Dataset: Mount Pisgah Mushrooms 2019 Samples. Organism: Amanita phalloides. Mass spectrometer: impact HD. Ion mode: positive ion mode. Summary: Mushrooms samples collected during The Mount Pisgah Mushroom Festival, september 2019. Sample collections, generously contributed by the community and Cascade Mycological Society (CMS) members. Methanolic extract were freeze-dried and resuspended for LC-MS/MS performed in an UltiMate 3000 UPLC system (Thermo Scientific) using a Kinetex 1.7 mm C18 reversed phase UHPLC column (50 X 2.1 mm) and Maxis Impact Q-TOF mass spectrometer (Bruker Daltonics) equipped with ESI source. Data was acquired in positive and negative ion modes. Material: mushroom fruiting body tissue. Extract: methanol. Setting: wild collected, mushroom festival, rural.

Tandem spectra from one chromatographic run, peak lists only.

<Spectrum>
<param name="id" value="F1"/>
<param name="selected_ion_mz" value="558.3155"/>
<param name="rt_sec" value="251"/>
<masses>86.0646 104.0782 120.0536 146.9574 180.0812 373.2268 375.2427 376.2455 499.2395 500.2426 558.3151</masses>
<heights>6 27 5 18 7 5 22 5 100 28 14</heights>
</Spectrum>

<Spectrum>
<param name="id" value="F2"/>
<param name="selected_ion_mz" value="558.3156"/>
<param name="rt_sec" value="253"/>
<masses>86.0654 104.0783 146.9578 373.2273 375.2426 497.2238 499.2400 500.2438 501.2462 558.3142</masses>
<heights>4 29 18 5 14 11 100 28 4 15</heights>
</Spectrum>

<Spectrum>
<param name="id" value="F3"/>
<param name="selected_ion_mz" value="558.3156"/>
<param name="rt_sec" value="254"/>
<masses>86.0656 104.0781 146.9577 335.2488 373.2263 375.2432 376.2465 455.2125 497.2251 498.2268 499.2401 500.2432 501.2456 558.3141</masses>
<heights>8 36 24 5 9 19 4 5 19 5 100 29 4 15</heights>
</Spectrum>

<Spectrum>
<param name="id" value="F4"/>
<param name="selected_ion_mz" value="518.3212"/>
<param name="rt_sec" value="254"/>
<masses>86.0285 86.0653 104.0785 124.9733 184.0530 185.0560 236.1329 237.1367 335.2458 479.3529 497.3631 498.3657 515.3745 518.3219</masses>
<heights>19 7 17 6 100 8 39 22 5 7 51 13 9 11</heights>
</Spectrum>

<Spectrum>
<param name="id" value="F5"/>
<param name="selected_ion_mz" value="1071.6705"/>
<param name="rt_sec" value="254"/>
<masses>104.0784 184.0531 518.3217 519.3246 520.3273 534.3170 535.3224 536.3343 558.3148 1071.6757</masses>
<heights>13 39 100 28 5 23 9 13 8 7</heights>
</Spectrum>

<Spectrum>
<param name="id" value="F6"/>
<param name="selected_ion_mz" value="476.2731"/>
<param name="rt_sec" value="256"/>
<masses>86.0655 120.0535 121.0744 132.0751 184.0538 204.1197 229.1379 232.1184 304.2526 335.2491 336.2539 455.2151 456.2129 473.2834</masses>
<heights>50 33 25 25 23 51 60 24 20 100 25 31 18 22</heights>
</Spectrum>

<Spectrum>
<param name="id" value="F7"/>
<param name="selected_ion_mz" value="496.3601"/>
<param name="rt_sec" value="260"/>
<masses>144.0776 236.1333 237.1362 478.3490 479.3527 496.3605</masses>
<heights>6 100 11 16 5 79</heights>
</Spectrum>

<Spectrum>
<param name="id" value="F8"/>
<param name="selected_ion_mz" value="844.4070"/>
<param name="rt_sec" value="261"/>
<masses>314.1395 332.1498 480.2288 497.2257 499.2393 536.3542 556.2993 558.3166 627.3025 628.3041 823.4271 824.4295 825.4324 844.4066</masses>
<heights>1 2 2 2 1 2 2 2 2 1 3 7 2 100</heights>
</Spectrum>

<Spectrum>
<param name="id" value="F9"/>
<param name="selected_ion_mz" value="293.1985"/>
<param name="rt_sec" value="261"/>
<masses>91.0240 93.0393 95.0558 105.0417 137.0716 149.0733 163.0908 170.0752 263.1465 272.1297 273.1329 274.1360 290.1425 291.1446</masses>
<heights>7 7 8 12 6 6 8 6 6 18 100 8 7 64</heights>
</Spectrum>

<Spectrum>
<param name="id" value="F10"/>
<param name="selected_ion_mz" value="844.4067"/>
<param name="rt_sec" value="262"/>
<masses>332.1506 333.1530 430.6807 431.1815 452.2324 480.2280 599.3057 627.3006 628.3040 796.4344 823.4263 824.4294 825.4323 844.4061</masses>
<heights>4 3 7 4 3 5 3 5 4 3 8 17 4 100</heights>
</Spectrum>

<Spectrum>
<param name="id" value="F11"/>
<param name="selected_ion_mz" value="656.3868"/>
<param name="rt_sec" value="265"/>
<masses>145.0256 159.0061 160.0093 163.0383 177.0187 230.0783 247.2268 265.2381 266.2418 283.2503 284.2526 335.2096 430.6795 592.3909</masses>
<heights>7 100 7 9 16 7 18 46 9 60 13 11 7 6</heights>
</Spectrum>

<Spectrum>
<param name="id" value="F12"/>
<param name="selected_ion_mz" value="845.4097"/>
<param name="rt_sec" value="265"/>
<masses>184.0528 430.6812 431.1838 498.2875 536.3502 816.4128 817.4146 824.4313 825.4326 826.3972 827.3989 845.4089</masses>
<heights>3 2 2 2 2 3 2 1 2 3 2 100</heights>
</Spectrum>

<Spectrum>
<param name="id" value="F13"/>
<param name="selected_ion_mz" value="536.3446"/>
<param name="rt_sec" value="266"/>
<masses>104.0779 184.0528 431.2708 432.2744 433.2858 447.2664 448.2702 449.2819 450.2846 451.2921 459.2677 475.2619 534.3372 536.3490</masses>
<heights>10 40 23 6 16 100 24 87 24 6 10 17 10 17</heights>
</Spectrum>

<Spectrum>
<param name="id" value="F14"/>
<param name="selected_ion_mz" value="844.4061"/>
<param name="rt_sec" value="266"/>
<masses>184.0527 383.2218 386.1850 387.1884 481.2870 482.2940 497.2629 498.2873 514.2810 534.3373 536.3513 823.4202 824.4291 844.4052</masses>
<heights>9 6 11 4 11 4 4 4 3 2 3 3 5 100</heights>
</Spectrum>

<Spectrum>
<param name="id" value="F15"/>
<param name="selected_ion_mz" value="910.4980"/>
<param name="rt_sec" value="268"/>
<masses>677.3582 776.4283 845.4960 846.4992 847.5023 889.5164 890.5170 891.5181 910.4980</masses>
<heights>4 6 100 46 11 17 17 4 73</heights>
</Spectrum>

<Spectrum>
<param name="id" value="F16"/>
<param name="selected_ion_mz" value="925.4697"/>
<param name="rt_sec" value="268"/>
<masses>834.4479 861.4695 862.4727 863.4741 864.4763 925.4686</masses>
<heights>3 72 37 14 4 100</heights>
</Spectrum>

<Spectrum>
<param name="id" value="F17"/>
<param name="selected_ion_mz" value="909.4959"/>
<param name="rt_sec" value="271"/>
<masses>184.0533 245.0804 358.1696 676.3605 775.4284 776.4283 836.4401 845.4970 846.4993 847.5019 888.5158 889.5168 890.5185 909.4952</masses>
<heights>6 5 5 5 7 6 5 84 44 10 14 19 7 100</heights>
</Spectrum>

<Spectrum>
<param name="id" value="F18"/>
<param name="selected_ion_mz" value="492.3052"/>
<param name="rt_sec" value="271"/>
<masses>86.0653 104.0782 124.9734 184.0530 185.0559 474.2930 492.3055</masses>
<heights>6 25 7 100 6 4 10</heights>
</Spectrum>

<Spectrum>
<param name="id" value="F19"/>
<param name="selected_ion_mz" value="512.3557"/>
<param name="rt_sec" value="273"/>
<masses>144.0776 236.1332 237.1367 478.3488 494.3443 496.3606 497.3634 512.3562</masses>
<heights>5 100 9 5 4 36 8 33</heights>
</Spectrum>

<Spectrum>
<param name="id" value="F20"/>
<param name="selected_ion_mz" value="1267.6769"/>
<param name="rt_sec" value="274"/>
<masses>479.2258 626.2994 627.3015 689.3699 723.3550 808.4427 809.4507 836.4399 837.4422 838.4432 858.4214 859.4245 860.4278</masses>
<heights>7 13 5 5 6 6 4 97 49 14 100 37 6</heights>
</Spectrum>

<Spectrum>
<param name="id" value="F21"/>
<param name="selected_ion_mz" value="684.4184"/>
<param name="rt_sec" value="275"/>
<masses>108.9992 127.0127 145.0250 187.0399 205.0517 283.2493 331.0926 335.2089 337.2640 338.2666 367.2365 368.2398 369.2430 373.1670</masses>
<heights>22 27 84 100 86 14 11 35 99 34 27 21 13 13</heights>
</Spectrum>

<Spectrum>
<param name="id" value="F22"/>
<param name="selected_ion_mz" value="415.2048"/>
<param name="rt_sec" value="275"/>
<masses>100.0467 119.0582 120.0573 135.0566 184.0522 190.0648 220.0926 248.0915 254.1381 258.1317 395.2983 396.3013 412.2704 413.3093</masses>
<heights>6 41 9 11 6 8 8 6 6 13 17 6 8 100</heights>
</Spectrum>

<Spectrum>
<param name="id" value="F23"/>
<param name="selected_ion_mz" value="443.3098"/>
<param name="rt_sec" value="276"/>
<masses>81.0375 86.0651 95.0556 109.0722 132.0771 165.1409 243.1217 261.1328 315.2206 316.2226 423.2920 425.2377 425.2997 443.3097</masses>
<heights>38 27 47 35 34 41 19 34 100 21 23 23 19 39</heights>
</Spectrum>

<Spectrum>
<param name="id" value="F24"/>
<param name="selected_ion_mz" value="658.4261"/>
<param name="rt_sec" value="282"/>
<masses>127.0059 185.0775 186.0853 230.0788 231.0815 331.1774 333.1932 334.1965 335.2087 349.2251 578.4131 579.4160 614.4346 622.4037</masses>
<heights>10 18 47 100 12 12 65 12 31 46 39 16 16 9</heights>
</Spectrum>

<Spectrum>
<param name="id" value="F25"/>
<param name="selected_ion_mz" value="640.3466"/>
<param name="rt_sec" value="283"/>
<masses>122.0332 140.0460 152.0470 188.0716 206.0838 220.0196 294.0616 337.2637 338.2673 538.2910 556.3015 557.3046 586.3116 604.3238</masses>
<heights>10 9 20 39 9 9 8 100 24 17 42 14 6 9</heights>
</Spectrum>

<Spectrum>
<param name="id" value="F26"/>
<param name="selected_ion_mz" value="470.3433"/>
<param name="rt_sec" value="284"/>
<masses>144.0777 236.1330 237.1362 452.3322 453.3354 470.3433</masses>
<heights>5 100 11 16 4 73</heights>
</Spectrum>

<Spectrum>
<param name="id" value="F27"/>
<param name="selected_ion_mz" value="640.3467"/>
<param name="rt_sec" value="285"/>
<masses>122.0334 140.0457 152.0472 170.0593 188.0717 206.0835 220.0194 294.0613 337.2637 338.2673 538.2905 539.2927 556.3018 557.3044</masses>
<heights>9 10 9 6 32 7 10 8 100 24 18 6 42 13</heights>
</Spectrum>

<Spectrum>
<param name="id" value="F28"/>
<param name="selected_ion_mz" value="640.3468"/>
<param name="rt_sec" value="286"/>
<masses>122.0337 140.0459 152.0468 170.0593 188.0717 206.0842 220.0199 294.0614 333.1934 337.2641 338.2673 538.2909 556.3019 557.3049</masses>
<heights>10 12 6 6 32 7 9 10 8 100 24 18 39 11</heights>
</Spectrum>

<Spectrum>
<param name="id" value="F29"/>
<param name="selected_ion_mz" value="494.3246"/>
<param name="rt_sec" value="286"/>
<masses>86.0654 104.0783 124.9741 159.0060 165.1414 184.0527 185.0562 225.1096 226.1126 265.2377 311.2467 405.2536 476.3091 494.3210</masses>
<heights>5 21 6 15 5 100 6 6 7 4 4 10 6 14</heights>
</Spectrum>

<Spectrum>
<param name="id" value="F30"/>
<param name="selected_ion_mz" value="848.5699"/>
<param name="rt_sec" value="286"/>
<masses>184.0531 185.0563 337.2639 338.2674 542.3199 812.5486 830.5598 831.5635</masses>
<heights>100 6 41 9 10 4 14 7</heights>
</Spectrum>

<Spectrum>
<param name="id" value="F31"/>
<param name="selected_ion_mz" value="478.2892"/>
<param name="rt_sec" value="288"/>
<masses>81.0385 86.0654 95.0556 104.0787 109.0725 124.9736 133.0760 165.1418 174.1071 184.0529 299.2459 337.2636 338.2671 393.2527</masses>
<heights>11 6 11 22 6 10 4 6 5 100 6 93 27 6</heights>
</Spectrum>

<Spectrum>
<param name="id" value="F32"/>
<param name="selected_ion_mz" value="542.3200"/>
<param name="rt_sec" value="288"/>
<masses>86.0652 146.9578 164.9704 337.2641 338.2675 359.2466 483.2446 484.2478 542.3196</masses>
<heights>9 100 4 63 17 8 65 19 25</heights>
</Spectrum>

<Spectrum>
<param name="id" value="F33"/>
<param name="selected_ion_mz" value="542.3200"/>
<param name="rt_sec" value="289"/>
<masses>86.0656 95.0557 146.9578 164.9711 184.0526 337.2632 338.2666 359.2464 483.2438 484.2493 542.3199</masses>
<heights>8 5 100 5 5 64 19 6 58 15 20</heights>
</Spectrum>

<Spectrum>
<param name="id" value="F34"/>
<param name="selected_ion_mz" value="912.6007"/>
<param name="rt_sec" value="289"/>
<masses>146.9578 184.0538 337.2639 338.2680 460.2760 478.2885 479.2888 483.2449 542.3208 543.3238 845.4949 846.5002 909.4941 910.4992</masses>
<heights>17 70 100 24 19 75 25 43 93 30 74 37 84 49</heights>
</Spectrum>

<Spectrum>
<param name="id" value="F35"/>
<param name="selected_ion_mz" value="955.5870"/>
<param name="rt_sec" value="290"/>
<masses>216.0453 306.2680 337.2639 338.2675 417.2340 460.2779 461.2820 478.2891 479.2923</masses>
<heights>4 5 78 17 4 25 6 100 26</heights>
</Spectrum>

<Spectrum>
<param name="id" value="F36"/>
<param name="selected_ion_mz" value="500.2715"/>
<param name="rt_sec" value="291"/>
<masses>120.9405 176.9704 184.0517 194.9831 236.1346 337.2642 338.2677 377.2545 439.2158 457.2280 458.2330 459.2365 497.3620 500.2681</masses>
<heights>7 4 5 16 4 30 6 7 18 100 22 5 5 7</heights>
</Spectrum>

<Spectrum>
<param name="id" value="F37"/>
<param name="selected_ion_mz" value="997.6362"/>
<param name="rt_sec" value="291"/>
<masses>104.0781 184.0532 502.3278 520.3380 521.3409 522.3431</masses>
<heights>10 18 5 100 28 5</heights>
</Spectrum>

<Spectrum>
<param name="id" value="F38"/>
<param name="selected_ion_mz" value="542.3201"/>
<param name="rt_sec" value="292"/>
<masses>86.0655 104.0781 146.9579 337.2639 483.2446 484.2485 485.2510 542.3201</masses>
<heights>4 37 18 12 100 27 4 16</heights>
</Spectrum>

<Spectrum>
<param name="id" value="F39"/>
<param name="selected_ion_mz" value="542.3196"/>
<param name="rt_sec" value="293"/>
<masses>104.0781 146.9578 337.2639 483.2444 484.2482 542.3195</masses>
<heights>30 18 12 100 26 16</heights>
</Spectrum>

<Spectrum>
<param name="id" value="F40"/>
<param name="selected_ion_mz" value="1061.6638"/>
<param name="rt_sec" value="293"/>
<masses>104.0781 184.0533 483.2445 484.2482 520.3370 521.3419 542.3195 543.3223 544.3289 1061.6671</masses>
<heights>30 8 33 10 34 8 100 27 5 6</heights>
</Spectrum>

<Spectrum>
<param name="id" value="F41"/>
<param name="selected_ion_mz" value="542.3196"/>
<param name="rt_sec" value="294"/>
<masses>104.0779 146.9579 337.2636 338.2659 483.2436 484.2483 485.2504 542.3199</masses>
<heights>31 20 13 4 100 25 4 15</heights>
</Spectrum>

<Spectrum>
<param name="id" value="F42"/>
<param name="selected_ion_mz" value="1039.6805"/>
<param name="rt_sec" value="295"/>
<masses>104.0779 184.0530 502.3264 520.3367 521.3419 522.3434 542.3209 1039.6781</masses>
<heights>14 27 5 100 27 5 6 10</heights>
</Spectrum>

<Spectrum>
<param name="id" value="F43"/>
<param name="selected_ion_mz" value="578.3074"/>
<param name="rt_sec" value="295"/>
<masses>126.0288 130.0245 142.0259 144.0412 184.0529 337.2627 347.2140 575.3597</masses>
<heights>27 24 7 100 7 14 5 5</heights>
</Spectrum>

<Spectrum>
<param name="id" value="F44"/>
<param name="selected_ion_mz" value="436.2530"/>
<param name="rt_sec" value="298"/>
<masses>86.0650 120.0538 153.0790 177.0816 185.1445 201.0871 205.0791 211.1261 213.1416 229.0843 302.1389 318.1705 342.1746 399.1996</masses>
<heights>39 100 21 11 19 58 11 19 18 50 15 24 30 28</heights>
</Spectrum>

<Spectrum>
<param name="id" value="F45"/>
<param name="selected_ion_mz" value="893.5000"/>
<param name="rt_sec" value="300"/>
<masses>184.0532 337.2637 339.2786 457.2271 525.3145 547.2767 660.3624 661.3635 759.4337 760.4329 872.5236 873.5211 874.5221 893.4994</masses>
<heights>1 2 1 2 1 1 1 1 1 1 1 3 1 100</heights>
</Spectrum>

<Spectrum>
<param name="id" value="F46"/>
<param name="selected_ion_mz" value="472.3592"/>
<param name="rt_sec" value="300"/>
<masses>144.0772 236.1330 237.1369 454.3474 455.3513 457.3254 472.3588</masses>
<heights>6 100 12 17 5 5 83</heights>
</Spectrum>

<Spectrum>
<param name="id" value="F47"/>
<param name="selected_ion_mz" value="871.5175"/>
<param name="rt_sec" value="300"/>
<masses>229.0836 318.1700 337.2637 338.2674 342.1747 395.2690 399.2010 518.2749 530.3315 546.2712 659.3588 758.4304 759.4355 871.5162</masses>
<heights>15 16 100 23 19 42 12 12 14 22 27 33 13 40</heights>
</Spectrum>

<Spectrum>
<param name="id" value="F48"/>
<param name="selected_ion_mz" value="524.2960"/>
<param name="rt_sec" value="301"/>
<masses>104.0783 124.9734 184.0526 185.0560 339.2789 418.2930 433.2862 434.2899 435.2932 521.3549 522.3576</masses>
<heights>7 5 100 12 16 6 8 38 9 12 4</heights>
</Spectrum>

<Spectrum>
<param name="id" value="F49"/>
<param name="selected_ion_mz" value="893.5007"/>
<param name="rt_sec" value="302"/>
<masses>184.0525 337.2641 433.2870 457.2273 458.2304 459.2304 520.3584 521.3618 660.3685 759.4360 760.4304 872.5210 873.5213 893.4993</masses>
<heights>10 4 5 59 12 3 21 6 3 4 4 3 9 100</heights>
</Spectrum>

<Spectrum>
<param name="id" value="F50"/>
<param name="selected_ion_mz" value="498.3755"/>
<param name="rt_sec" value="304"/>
<masses>144.0775 236.1328 237.1361 480.3639 481.3670 498.3752</masses>
<heights>4 100 11 14 4 74</heights>
</Spectrum>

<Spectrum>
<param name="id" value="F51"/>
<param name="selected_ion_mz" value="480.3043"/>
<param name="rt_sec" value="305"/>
<masses>154.9870 308.2830 339.2790 340.2828 395.2684</masses>
<heights>5 17 100 22 6</heights>
</Spectrum>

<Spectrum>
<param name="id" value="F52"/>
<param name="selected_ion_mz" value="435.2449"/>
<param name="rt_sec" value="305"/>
<masses>81.0371 93.0392 95.0554 98.9544 109.0725 121.0743 123.0904 154.9866 163.1252 173.0002 245.2106 263.2208 337.2632 338.2677</masses>
<heights>14 13 28 64 21 11 11 76 12 14 18 33 100 27</heights>
</Spectrum>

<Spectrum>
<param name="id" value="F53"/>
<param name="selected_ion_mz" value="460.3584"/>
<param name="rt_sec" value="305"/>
<masses>95.0563 109.0714 147.0933 173.0737 185.1110 191.0828 194.9822 236.1332 237.1366 317.2372 399.3183 400.3225 442.3473 460.3569</masses>
<heights>11 8 7 8 7 10 9 100 15 18 56 17 19 79</heights>
</Spectrum>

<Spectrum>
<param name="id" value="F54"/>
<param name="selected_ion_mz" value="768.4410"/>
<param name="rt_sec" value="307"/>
<masses>108.9999 127.0128 145.0254 169.0276 187.0401 188.0430 205.0520 229.0537 230.0572 247.0656 295.0690 313.0797 373.1026 498.3752</masses>
<heights>34 35 27 15 100 9 23 51 7 32 9 10 9 14</heights>
</Spectrum>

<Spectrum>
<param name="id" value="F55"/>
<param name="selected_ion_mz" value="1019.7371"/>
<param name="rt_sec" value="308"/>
<masses>104.0777 184.0515 339.2799 417.2917 433.2882 434.2895 498.3738 499.3805 520.3577 521.3608 522.3530 523.3557 544.3340</masses>
<heights>11 18 7 7 21 5 9 5 100 32 57 17 9</heights>
</Spectrum>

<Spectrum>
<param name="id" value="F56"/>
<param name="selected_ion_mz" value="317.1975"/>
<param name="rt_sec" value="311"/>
<masses>95.0566 107.0566 109.0739 123.0900 133.0746 147.0562 147.0940 149.0709 173.1114 187.0921 230.0787 255.1589 315.1777 317.1975</masses>
<heights>11 7 14 8 7 14 13 6 9 6 11 11 7 100</heights>
</Spectrum>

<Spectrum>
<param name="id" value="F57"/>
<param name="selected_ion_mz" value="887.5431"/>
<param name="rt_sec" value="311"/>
<masses>211.1258 245.1133 246.1158 358.2047 359.2072 472.2945 542.3329 543.3349 544.3367 753.4771 866.5615 867.5672 871.5151 887.5429</masses>
<heights>1 2 1 2 2 1 2 3 2 1 3 4 1 100</heights>
</Spectrum>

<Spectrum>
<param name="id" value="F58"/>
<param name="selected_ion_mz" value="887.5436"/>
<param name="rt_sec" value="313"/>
<masses>184.0533 245.1132 246.1171 358.2046 359.2079 472.2928 542.3317 543.3341 544.3371 866.5633 867.5684 871.5192 872.5217 887.5436</masses>
<heights>2 2 1 2 2 1 1 2 1 2 2 2 1 100</heights>
</Spectrum>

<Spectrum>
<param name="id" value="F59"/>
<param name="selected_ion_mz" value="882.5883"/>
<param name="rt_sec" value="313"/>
<masses>211.1264 245.1126 282.1690 358.2040 395.2579 429.2446 471.2921 508.3473 514.3345 542.3309 543.3357 752.4771 865.5603 866.5636</masses>
<heights>21 42 20 69 19 19 43 19 21 100 30 30 94 52</heights>
</Spectrum>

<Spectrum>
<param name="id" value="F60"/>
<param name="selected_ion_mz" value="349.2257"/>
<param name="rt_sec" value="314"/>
<masses>95.0575 105.0424 107.0596 109.0734 111.0467 120.0585 121.0372 123.0570 137.0858 161.0752 169.1014 210.1338 333.3182 349.2253</masses>
<heights>4 4 4 3 2 2 3 3 7 4 4 2 9 100</heights>
</Spectrum>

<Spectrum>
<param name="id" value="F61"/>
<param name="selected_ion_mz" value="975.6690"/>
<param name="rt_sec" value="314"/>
<masses>211.1259 324.2177 426.2656 437.3075 539.3537 550.3951 621.4343 652.4414 692.4738 749.4955 805.5594 862.5825 863.5854 975.6684</masses>
<heights>17 32 19 34 32 25 27 27 36 29 22 100 49 71</heights>
</Spectrum>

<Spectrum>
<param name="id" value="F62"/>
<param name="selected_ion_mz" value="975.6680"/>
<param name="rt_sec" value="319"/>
<masses>324.2179 330.3236 437.3084 522.3735 539.3538 550.3915 621.4333 652.4456 692.4731 749.4927 805.5585 862.5817 863.5867 975.6669</masses>
<heights>33 23 39 82 37 32 29 26 36 33 29 100 49 54</heights>
</Spectrum>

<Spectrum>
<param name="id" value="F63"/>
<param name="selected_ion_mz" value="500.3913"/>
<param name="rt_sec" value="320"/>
<masses>144.0772 236.1327 237.1362 480.3638 482.3779 498.3751 500.3903</masses>
<heights>5 100 12 4 8 20 30</heights>
</Spectrum>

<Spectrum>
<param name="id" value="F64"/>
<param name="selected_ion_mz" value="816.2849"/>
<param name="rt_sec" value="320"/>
<masses>91.0235 291.0521 309.0638 310.0670 321.0644 399.1153 400.1184 563.1672 816.2833</masses>
<heights>9 13 100 19 7 25 7 4 5</heights>
</Spectrum>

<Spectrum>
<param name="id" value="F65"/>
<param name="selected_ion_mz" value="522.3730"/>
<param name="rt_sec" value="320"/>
<masses>104.0781 124.9734 184.0528 185.0558 417.2896 419.3054 433.2865 434.2903 435.3012 436.3043 520.3474 522.3712</masses>
<heights>16 5 100 6 7 4 41 12 19 4 15 5</heights>
</Spectrum>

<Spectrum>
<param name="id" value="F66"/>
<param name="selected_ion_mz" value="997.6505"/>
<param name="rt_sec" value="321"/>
<masses>324.2181 330.3275 437.3066 520.3541 522.3728 693.4785 863.5836 864.5879 865.5859 976.6669 977.6732 994.5462 995.5516 997.6483</masses>
<heights>1 2 1 1 1 1 3 2 1 3 2 1 1 100</heights>
</Spectrum>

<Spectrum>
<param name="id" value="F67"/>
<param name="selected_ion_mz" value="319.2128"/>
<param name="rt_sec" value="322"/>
<masses>81.0376 105.0445 130.0574 135.0550 143.0611 145.0748 161.1087 173.1095 175.0894 228.0634 230.0769 239.1538 244.0945 319.2115</masses>
<heights>15 6 6 6 8 5 7 6 8 10 13 6 8 100</heights>
</Spectrum>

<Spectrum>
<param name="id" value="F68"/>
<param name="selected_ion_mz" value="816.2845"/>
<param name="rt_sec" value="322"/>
<masses>184.0528 309.0646 419.3073 435.3025 436.3049 522.3732 523.3773 569.3295 570.3328</masses>
<heights>6 10 7 27 6 100 23 24 6</heights>
</Spectrum>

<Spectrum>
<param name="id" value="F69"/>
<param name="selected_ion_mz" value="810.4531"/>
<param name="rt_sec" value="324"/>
<masses>109.0004 127.0124 145.0265 169.0270 184.0521 187.0397 188.0427 229.0536 247.0648 295.0669 355.0936 373.1039 415.1164 671.4883</masses>
<heights>49 55 23 26 100 100 16 93 51 27 22 19 18 15</heights>
</Spectrum>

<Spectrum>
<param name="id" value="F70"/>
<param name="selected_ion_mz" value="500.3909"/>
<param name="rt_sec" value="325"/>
<masses>144.0775 236.1327 237.1361 482.3803 483.3817 498.3746 500.3907</masses>
<heights>5 100 12 14 5 14 73</heights>
</Spectrum>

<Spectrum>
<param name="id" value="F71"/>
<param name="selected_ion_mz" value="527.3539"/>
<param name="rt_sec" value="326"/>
<masses>70.0312 86.0654 169.1115 183.1289 197.1093 211.1261 308.1854 309.1915 310.2005 316.2006 324.2178 407.2587 421.2754 520.3458</masses>
<heights>34 35 31 91 39 100 31 26 41 22 54 47 49 62</heights>
</Spectrum>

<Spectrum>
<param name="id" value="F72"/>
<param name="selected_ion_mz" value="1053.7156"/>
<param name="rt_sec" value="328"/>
<masses>211.1259 310.2009 324.2177 407.2583 421.2757 492.3516 520.3465 521.3517 534.3644 535.3650 730.4909 731.4924 843.5761 1053.7153</masses>
<heights>17 17 22 22 21 10 42 12 35 11 20 10 15 100</heights>
</Spectrum>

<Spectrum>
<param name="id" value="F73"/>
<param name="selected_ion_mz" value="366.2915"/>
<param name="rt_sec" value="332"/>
<masses>81.0382 86.0284 87.0129 91.0228 93.0407 95.0555 104.0417 109.0724</masses>
<heights>9 100 18 5 5 12 21 5</heights>
</Spectrum>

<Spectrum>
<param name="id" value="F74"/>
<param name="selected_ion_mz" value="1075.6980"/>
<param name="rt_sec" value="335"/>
<masses>211.1270 325.2220 407.2602 408.2576 421.2729 520.3475 521.3502 534.3682 535.3689 731.4913 1054.7184 1055.7238 1056.7231 1075.6989</masses>
<heights>1 1 1 1 2 3 3 2 2 2 15 10 4 100</heights>
</Spectrum>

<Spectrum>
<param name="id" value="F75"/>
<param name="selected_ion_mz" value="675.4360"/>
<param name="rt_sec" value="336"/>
<masses>86.0643 157.1102 170.1324 184.0529 241.1750 242.1788 337.2640 338.2680 343.2126 351.2426</masses>
<heights>7 10 15 6 100 15 27 7 4 12</heights>
</Spectrum>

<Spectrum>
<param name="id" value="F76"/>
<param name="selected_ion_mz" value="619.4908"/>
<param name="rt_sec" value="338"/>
<masses>321.2285 322.2318 331.9410 333.2373 351.9480 393.9605 413.9670 415.9659 455.9818 457.9748 475.9890 477.9875 540.0025 558.0120</masses>
<heights>100 26 6 7 4 17 11 12 11 5 16 28 88 26</heights>
</Spectrum>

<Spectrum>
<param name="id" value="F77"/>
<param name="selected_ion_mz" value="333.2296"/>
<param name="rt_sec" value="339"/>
<masses>95.0551 96.0585 107.0571 109.0721 121.0780 145.0779 149.0728 161.1108 173.1098 243.1950 246.0776 253.1824 271.1947 333.2293</masses>
<heights>6 5 3 3 3 4 10 3 3 4 3 5 6 100</heights>
</Spectrum>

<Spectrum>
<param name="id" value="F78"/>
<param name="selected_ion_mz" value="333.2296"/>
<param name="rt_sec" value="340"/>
<masses>107.0567 119.0578 145.0767 147.0576 147.0950 149.0717 159.0908 189.1038 243.1929 255.1960 271.1917 272.1966 331.2212 333.2287</masses>
<heights>14 8 9 7 7 23 6 9 20 10 28 7 7 100</heights>
</Spectrum>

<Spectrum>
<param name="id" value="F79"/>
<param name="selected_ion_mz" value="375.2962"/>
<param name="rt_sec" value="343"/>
<masses>95.0561 157.0772 195.0963 208.1047 209.1127 210.1201 221.1156 223.1306 235.1316 236.1375 249.1474 250.1546 251.1627 375.2964</masses>
<heights>12 30 19 12 28 10 14 21 44 15 56 65 37 100</heights>
</Spectrum>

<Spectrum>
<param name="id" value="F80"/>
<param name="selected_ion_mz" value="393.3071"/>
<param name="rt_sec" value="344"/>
<masses>157.0779 195.0962 207.0980 208.1051 209.1141 211.1285 221.1145 223.1297 235.1317 249.1484 250.1555 251.1628 375.2966 376.2987</masses>
<heights>68 34 26 28 39 30 30 36 69 100 87 55 87 26</heights>
</Spectrum>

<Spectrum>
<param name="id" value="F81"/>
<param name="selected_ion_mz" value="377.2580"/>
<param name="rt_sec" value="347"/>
<masses>116.0415 152.0837 155.0632 157.0789 221.1142 223.1295 235.1314 236.1349 249.1472 250.1526 253.1767 266.1602 375.2963 377.2560</masses>
<heights>36 53 33 71 30 25 36 30 95 48 23 66 100 52</heights>
</Spectrum>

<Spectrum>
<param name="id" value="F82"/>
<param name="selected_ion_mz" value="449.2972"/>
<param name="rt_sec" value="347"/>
<masses>97.0718 107.0558 121.0739 122.0694 133.0742 139.0502 140.0435 145.0767 147.0931 303.2163 337.2643 411.3145 429.3268 449.2981</masses>
<heights>6 9 10 7 7 7 6 9 10 9 8 10 6 100</heights>
</Spectrum>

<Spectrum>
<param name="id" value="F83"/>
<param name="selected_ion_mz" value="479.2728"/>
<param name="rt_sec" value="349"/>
<masses>175.0124 184.0520 207.0110 223.0461 224.0468 225.0254 226.0273 281.0376 284.9983 299.0496 300.0510 301.0448 371.2124 479.2747</masses>
<heights>16 17 14 69 8 57 13 31 8 58 15 8 30 100</heights>
</Spectrum>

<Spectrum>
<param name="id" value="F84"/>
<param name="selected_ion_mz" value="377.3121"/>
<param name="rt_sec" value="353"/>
<masses>107.0575 142.0536 149.1082 157.0778 158.0815 159.0936 160.0981 171.0952 183.0957 197.1134 251.1641 253.1801 375.2966 377.3115</masses>
<heights>6 7 10 100 12 52 6 9 6 8 8 5 7 75</heights>
</Spectrum>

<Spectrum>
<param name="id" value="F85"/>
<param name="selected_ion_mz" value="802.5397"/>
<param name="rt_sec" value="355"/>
<masses>86.0650 146.9576 164.9696 184.0523 597.4872 598.4893 619.4689 620.4734 621.4755 743.4650 744.4688 745.4714 802.5384</masses>
<heights>9 98 5 5 30 13 100 42 10 67 31 8 92</heights>
</Spectrum>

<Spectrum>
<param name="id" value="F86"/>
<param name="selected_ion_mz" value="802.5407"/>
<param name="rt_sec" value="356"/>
<masses>86.0653 146.9578 164.9705 184.0526 597.4872 598.4908 619.4698 620.4735 621.4773 743.4655 744.4695 745.4709 802.5392</masses>
<heights>10 100 5 7 33 13 99 43 9 67 32 8 90</heights>
</Spectrum>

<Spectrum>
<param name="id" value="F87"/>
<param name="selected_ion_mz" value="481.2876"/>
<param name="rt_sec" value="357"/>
<masses>184.0524 355.2151 356.2191 357.2225 373.2247 479.3081 481.2885</masses>
<heights>3 44 8 2 2 19 100</heights>
</Spectrum>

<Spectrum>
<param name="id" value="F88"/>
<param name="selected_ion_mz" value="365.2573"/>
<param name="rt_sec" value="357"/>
<masses>86.0282 105.0393 191.1595 305.2390 365.2578</masses>
<heights>4 3 4 3 100</heights>
</Spectrum>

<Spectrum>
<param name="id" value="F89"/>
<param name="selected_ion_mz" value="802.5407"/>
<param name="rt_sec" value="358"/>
<masses>86.0650 146.9579 184.0530 353.2574 597.4886 598.4920 619.4701 620.4730 621.4778 721.5272 743.4650 744.4687 745.4719 802.5398</masses>
<heights>8 90 10 7 28 12 100 42 8 9 64 31 7 93</heights>
</Spectrum>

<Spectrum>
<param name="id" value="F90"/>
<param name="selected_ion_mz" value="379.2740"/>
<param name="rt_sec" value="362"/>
<masses>95.0553 155.0610 157.0778 158.0819 159.0942 160.0988 183.0946 195.0975 197.1130 209.1144 211.1294 250.1540 377.3094 379.2733</masses>
<heights>7 6 62 11 32 7 10 7 14 8 11 7 23 100</heights>
</Spectrum>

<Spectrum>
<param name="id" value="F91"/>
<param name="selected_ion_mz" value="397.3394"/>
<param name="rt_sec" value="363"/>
<masses>155.0622 157.0773 171.0947 183.0941 195.0975 197.1133 209.1143 211.1289 213.1464 223.1301 250.1563 251.1579 377.3127 394.3297</masses>
<heights>27 100 25 28 47 35 55 44 22 40 23 24 62 26</heights>
</Spectrum>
